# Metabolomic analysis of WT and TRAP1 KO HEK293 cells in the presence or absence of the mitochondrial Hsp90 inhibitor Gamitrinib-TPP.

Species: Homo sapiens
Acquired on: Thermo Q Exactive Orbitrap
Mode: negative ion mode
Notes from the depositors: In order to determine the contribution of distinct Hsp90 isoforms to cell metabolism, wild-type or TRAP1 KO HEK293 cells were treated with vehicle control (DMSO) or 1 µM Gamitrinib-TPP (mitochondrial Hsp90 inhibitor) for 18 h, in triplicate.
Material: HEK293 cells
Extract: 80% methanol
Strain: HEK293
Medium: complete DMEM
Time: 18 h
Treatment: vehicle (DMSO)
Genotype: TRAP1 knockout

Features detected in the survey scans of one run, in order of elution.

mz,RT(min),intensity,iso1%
132.040,11.94,7.9e4,-
390.071,11.94,5.2e4,-
195.906,11.94,3.9e4,-
149.024,11.94,3.7e4,-
343.076,11.94,3.6e4,-
236.015,11.96,2.9e5,-
131.991,11.96,1.7e5,-
251.989,11.96,1.1e5,-
125.025,11.96,9.5e4,-
132.021,11.96,6.0e4,-
132.042,11.96,5.9e4,-
211.971,11.96,5.5e4,-
179.035,11.96,4.7e4,-
187.073,11.96,4.2e4,-
145.087,11.96,3.4e4,-
229.998,11.96,3.3e4,-
140.047,11.96,3.3e4,-
308.155,11.96,2.6e4,-
122.025,11.98,1.2e5,-
192.988,11.98,6.5e4,-
247.039,11.98,5.8e4,-
175.047,11.98,5.7e4,-
173.045,12.00,1.3e5,-
179.047,12.00,1.1e5,-
318.018,12.00,8.4e4,-
141.092,12.00,7.0e4,-
189.053,12.00,6.0e4,-
144.067,12.03,3.0e5,-
243.062,12.03,3.0e5,-
127.001,12.03,1.8e5,-
217.083,12.03,1.8e5,-
247.094,12.03,1.6e5,-
291.049,12.03,1.1e5,-
266.940,12.03,7.9e4,-
143.021,12.03,7.2e4,-
213.017,12.03,4.4e4,-
258.982,12.03,4.1e4,-
178.993,12.03,3.7e4,-
362.022,12.03,3.7e4,-
406.086,12.03,2.5e4,-
367.105,12.05,3.1e5,21
361.007,12.05,3.0e5,14
239.065,12.05,2.0e5,-
239.067,12.05,1.8e5,-
156.005,12.05,1.5e5,-
179.048,12.05,1.5e5,-
179.050,12.05,1.4e5,-
178.973,12.05,1.2e5,-
142.026,12.05,6.0e4,-
154.051,12.05,5.7e4,-
210.038,12.05,5.7e4,-
269.089,12.05,5.5e4,-
124.992,12.05,5.3e4,-
131.091,12.05,4.8e4,-
244.001,12.05,4.8e4,-
238.979,12.05,4.5e4,-
172.062,12.05,4.4e4,-
216.013,12.05,4.0e4,-
127.077,12.05,3.8e4,-
165.030,12.05,3.5e4,-
217.019,12.05,3.4e4,-
180.030,12.05,3.4e4,-
290.088,12.05,3.2e4,-
164.035,12.05,2.9e4,-
122.033,12.05,2.4e4,-
300.049,12.07,2.1e5,-
242.052,12.07,2.1e5,-
136.991,12.07,2.1e5,-
162.041,12.07,1.9e5,-
237.125,12.07,6.6e4,-
99.045,12.07,6.0e4,-
219.034,12.07,5.8e4,-
132.954,12.07,5.2e4,-
212.929,12.07,5.2e4,-
185.082,12.07,3.9e4,-
410.062,12.07,3.4e4,-
159.041,12.07,2.7e4,-
286.912,12.09,2.6e5,-
154.947,12.09,2.6e5,-
116.973,12.09,2.4e5,-
209.934,12.09,2.4e5,12
242.985,12.09,1.9e5,-
175.061,12.09,1.6e5,-
235.954,12.09,1.5e5,-
282.034,12.09,1.5e5,-
246.981,12.09,1.3e5,-
490.112,12.09,1.2e5,-
116.929,12.09,8.7e4,-
118.970,12.09,7.5e4,-
360.011,12.09,7.4e4,-
366.109,12.09,7.3e4,-
159.030,12.09,6.6e4,-
284.099,12.09,6.2e4,-
293.010,12.09,5.8e4,-
142.996,12.09,5.3e4,-
365.032,12.09,4.9e4,-
146.054,12.09,4.7e4,-
198.976,12.09,4.0e4,-
293.136,12.09,3.2e4,-
233.155,12.09,3.0e4,-
350.041,12.09,2.9e4,-
128.040,12.09,2.9e4,-
119.039,12.09,2.9e4,-
169.051,12.09,2.7e4,-
194.906,12.11,2.5e5,-
232.925,12.11,2.3e5,-
174.955,12.11,2.1e5,-
359.120,12.11,1.7e5,-
201.026,12.11,1.5e5,-
144.030,12.11,1.4e5,-
288.909,12.11,1.2e5,-
261.059,12.11,1.2e5,-
277.033,12.11,8.5e4,-
221.012,12.11,7.6e4,-
204.051,12.11,6.6e4,-
321.080,12.11,6.4e4,-
310.902,12.11,5.8e4,-
526.128,12.11,5.7e4,-
345.016,12.11,5.5e4,-
194.046,12.11,5.3e4,-
325.126,12.11,4.3e4,-
269.941,12.11,4.2e4,-
131.046,12.11,4.2e4,-
328.984,12.11,3.9e4,-
266.088,12.11,3.7e4,-
332.034,12.11,3.7e4,-
233.924,12.11,3.7e4,-
234.922,12.11,3.7e4,-
286.974,12.11,3.4e4,-
219.175,12.11,2.6e4,-
292.016,12.11,2.6e4,-
233.078,12.13,1.4e5,-
305.023,12.13,1.2e5,-
181.009,12.13,1.2e5,-
298.115,12.13,9.3e4,-
258.038,12.13,8.5e4,-
157.006,12.13,7.1e4,-
204.971,12.13,6.5e4,-
292.946,12.13,5.7e4,-
234.976,12.13,4.8e4,-
343.062,12.13,4.8e4,-
463.094,12.13,4.6e4,-
387.026,12.13,4.6e4,-
313.931,12.13,3.7e4,-
272.883,12.13,3.5e4,-
299.006,12.13,3.4e4,-
328.925,12.13,3.4e4,-
274.992,12.13,3.0e4,-
155.947,12.13,2.9e4,-
138.988,12.13,2.8e4,-
270.102,12.15,1.4e5,-
254.961,12.15,8.1e4,-
233.979,12.15,6.4e4,-
141.011,12.15,6.2e4,-
174.992,12.15,4.8e4,-
100.986,12.15,4.1e4,-
162.023,12.15,3.9e4,-
260.976,12.15,3.7e4,-
166.054,12.15,3.6e4,-
336.964,12.15,3.3e4,-
119.031,12.15,2.9e4,-
340.925,12.15,2.8e4,-
182.046,12.15,2.8e4,-
218.941,12.15,2.5e4,-
142.020,12.17,3.1e5,-
175.025,12.17,1.1e5,-
263.012,12.17,8.3e4,-
406.903,12.17,6.9e4,-
248.984,12.17,5.0e4,-
158.989,12.17,4.6e4,-
129.970,12.17,4.1e4,-
262.955,12.17,3.9e4,-
141.023,12.17,3.8e4,-
258.921,12.17,3.5e4,-
156.999,12.20,1.8e5,-
253.010,12.20,1.1e5,-
425.984,12.20,1.1e5,-
265.083,12.20,9.2e4,-
196.073,12.20,4.7e4,-
335.012,12.20,4.3e4,-
82.030,12.20,3.8e4,-
335.902,12.20,3.2e4,-
220.887,12.20,3.0e4,-
90.011,12.20,2.5e4,-
137.004,12.20,2.4e4,-
360.029,12.22,1.1e5,-
336.899,12.22,6.2e4,-
80.975,12.22,3.2e4,-
442.032,12.22,3.0e4,-
294.000,12.24,1.2e5,-
274.105,12.24,5.8e4,-
253.982,12.24,5.5e4,-
376.003,12.24,3.3e4,-
276.932,12.24,3.0e4,-
329.061,12.24,2.6e4,-
196.023,12.26,2.2e5,-
174.028,12.26,1.8e5,-
393.053,12.26,1.1e5,-
348.006,12.26,9.0e4,-
174.014,12.26,8.6e4,-
415.035,12.26,7.4e4,-
231.999,12.26,6.8e4,-
368.036,12.26,5.6e4,-
237.055,12.26,4.6e4,-
142.015,12.26,4.4e4,-
284.268,12.26,4.2e4,-
194.989,12.26,3.7e4,-
155.010,12.26,2.6e4,-
371.071,12.28,3.3e5,17
78.959,12.28,2.6e5,-
142.026,12.28,4.6e4,-
95.980,12.28,3.2e4,-
144.042,12.28,2.6e4,-
349.089,12.30,3.3e5,14
156.002,12.30,2.7e5,-
135.045,12.30,1.3e5,-
207.044,12.30,7.0e4,-
168.030,12.30,4.7e4,-
558.066,12.30,4.4e4,-
165.031,12.30,4.1e4,-
70.030,12.30,3.3e4,-
253.050,12.32,1.9e5,-
243.042,12.32,1.9e5,-
140.012,12.32,1.2e5,-
129.092,12.32,9.5e4,-
429.040,12.32,6.4e4,-
134.036,12.32,5.8e4,-
315.981,12.32,5.7e4,-
604.091,12.32,4.7e4,-
451.022,12.32,4.2e4,-
582.109,12.32,3.6e4,-
273.966,12.32,3.4e4,-
111.031,12.32,3.0e4,-
150.031,12.32,2.5e4,-
174.102,12.34,2.5e5,-
407.059,12.34,2.2e5,17
346.055,12.34,1.6e5,-
640.082,12.34,6.2e4,-
197.097,12.34,6.2e4,-
382.042,12.34,5.8e4,-
476.060,12.34,5.2e4,-
256.236,12.34,4.4e4,-
163.040,12.34,4.0e4,-
180.990,12.34,3.5e4,-
393.074,12.34,3.3e4,-
93.009,12.34,3.0e4,-
385.077,12.36,2.7e5,13
173.980,12.36,2.6e5,-
221.025,12.36,1.5e5,-
618.100,12.36,9.4e4,-
151.040,12.36,5.3e4,-
260.023,12.36,5.3e4,-
190.015,12.36,4.7e4,-
169.087,12.36,4.2e4,-
174.006,12.36,4.2e4,-
155.009,12.36,4.2e4,-
701.156,12.36,3.3e4,-
185.155,12.36,3.0e4,-
136.007,12.36,2.8e4,-
166.051,12.36,2.7e4,-
210.017,12.38,1.6e5,-
154.015,12.38,7.7e4,-
135.031,12.38,5.5e4,-
256.992,12.38,5.1e4,-
174.074,12.38,4.7e4,-
596.115,12.38,4.0e4,-
151.026,12.38,3.4e4,-
454.078,12.40,9.1e4,-
665.120,12.40,6.1e4,-
222.058,12.40,3.8e4,-
521.023,12.40,2.9e4,-
182.045,12.40,2.7e4,-
152.072,12.40,2.5e4,-
211.026,12.42,3.2e5,-
679.174,12.42,1.0e5,-
393.095,12.42,5.5e4,-
501.031,12.42,4.2e4,-
670.061,12.42,3.1e4,-
643.137,12.42,2.9e4,-
219.175,12.42,2.8e4,-
169.051,12.42,2.6e4,-
432.096,12.44,3.2e5,14
654.088,12.44,2.7e5,-
289.995,12.44,1.9e5,-
865.137,12.44,1.7e5,24
843.154,12.44,1.4e5,28
247.984,12.44,1.3e5,-
179.014,12.44,1.1e5,-
676.073,12.44,1.1e5,-
887.119,12.44,5.6e4,-
134.028,12.44,4.1e4,-
139.040,12.44,3.5e4,-
273.038,12.47,2.6e5,-
465.029,12.47,9.0e4,-
313.044,12.47,7.0e4,-
311.977,12.47,6.7e4,-
499.042,12.47,6.0e4,-
481.031,12.47,5.7e4,-
403.054,12.47,5.0e4,-
193.015,12.47,3.8e4,-
149.061,12.47,3.1e4,-
307.997,12.47,2.9e4,-
102.970,12.47,2.8e4,-
344.039,12.49,3.1e5,11
112.052,12.49,1.1e5,-
136.041,12.49,5.8e4,-
391.058,12.49,5.7e4,-
189.040,12.49,5.3e4,-
209.948,12.49,5.0e4,-
337.001,12.49,4.6e4,-
517.112,12.49,4.6e4,-
195.051,12.49,3.9e4,-
335.158,12.51,2.4e5,14
323.029,12.51,2.3e5,-
365.983,12.51,7.1e4,-
459.021,12.51,4.9e4,-
267.987,12.51,4.5e4,-
655.091,12.51,4.2e4,-
141.011,12.51,3.9e4,-
327.999,12.51,3.0e4,-
118.041,12.51,2.4e4,-
637.064,12.53,1.1e5,-
380.027,12.53,1.0e5,-
294.083,12.53,8.5e4,-
817.125,12.53,7.0e4,-
659.046,12.53,6.4e4,-
293.136,12.53,6.2e4,-
198.958,12.53,5.6e4,-
351.016,12.53,4.7e4,-
638.133,12.53,4.7e4,-
169.062,12.53,4.2e4,-
448.113,12.53,4.0e4,-
401.006,12.53,3.8e4,-
141.023,12.53,3.4e4,-
290.003,12.53,2.6e4,-
504.000,12.55,1.1e5,-
383.994,12.55,9.4e4,-
239.035,12.55,9.3e4,-
201.052,12.55,5.3e4,-
202.036,12.55,4.7e4,-
396.017,12.55,4.1e4,-
314.003,12.55,3.9e4,-
269.996,12.55,3.7e4,-
195.906,12.55,3.4e4,-
247.039,12.57,3.3e5,-
228.957,12.57,2.4e5,-
314.014,12.57,1.8e5,-
260.089,12.57,1.7e5,-
86.025,12.57,1.6e5,-
233.078,12.57,1.5e5,-
420.934,12.57,1.3e5,-
194.013,12.57,1.1e5,-
191.056,12.57,9.9e4,-
839.110,12.57,9.7e4,-
861.092,12.57,8.0e4,-
606.128,12.57,7.5e4,-
261.109,12.57,6.6e4,-
247.967,12.57,5.8e4,-
181.009,12.57,5.2e4,-
183.041,12.57,5.0e4,-
116.929,12.57,4.6e4,-
272.883,12.57,4.3e4,-
204.051,12.57,4.3e4,-
417.037,12.57,4.0e4,-
487.010,12.57,4.0e4,-
309.988,12.57,3.7e4,-
175.061,12.57,3.1e4,-
165.041,12.57,2.6e4,-
594.152,12.57,2.6e4,-
194.906,12.59,2.5e5,-
208.935,12.59,2.0e5,-
342.956,12.59,2.0e5,-
269.941,12.59,1.1e5,-
210.932,12.59,9.6e4,-
684.061,12.59,9.1e4,-
448.004,12.59,9.1e4,-
193.035,12.59,9.0e4,-
338.989,12.59,8.9e4,-
402.923,12.59,8.9e4,-
159.030,12.59,8.7e4,-
606.118,12.59,7.0e4,-
232.925,12.59,6.2e4,-
336.899,12.59,6.0e4,-
186.041,12.59,4.8e4,-
248.965,12.59,4.4e4,-
248.973,12.59,3.8e4,-
164.036,12.59,3.1e4,-
339.200,12.59,2.9e4,-
398.956,12.59,2.8e4,-
122.033,12.59,2.7e4,-
497.102,12.61,2.0e5,21
95.976,12.61,1.6e5,-
329.988,12.61,1.6e5,-
219.062,12.61,1.3e5,-
246.073,12.61,1.2e5,-
351.969,12.61,8.9e4,-
166.015,12.61,8.5e4,-
311.169,12.61,6.6e4,-
325.184,12.61,6.4e4,-
270.968,12.61,5.6e4,-
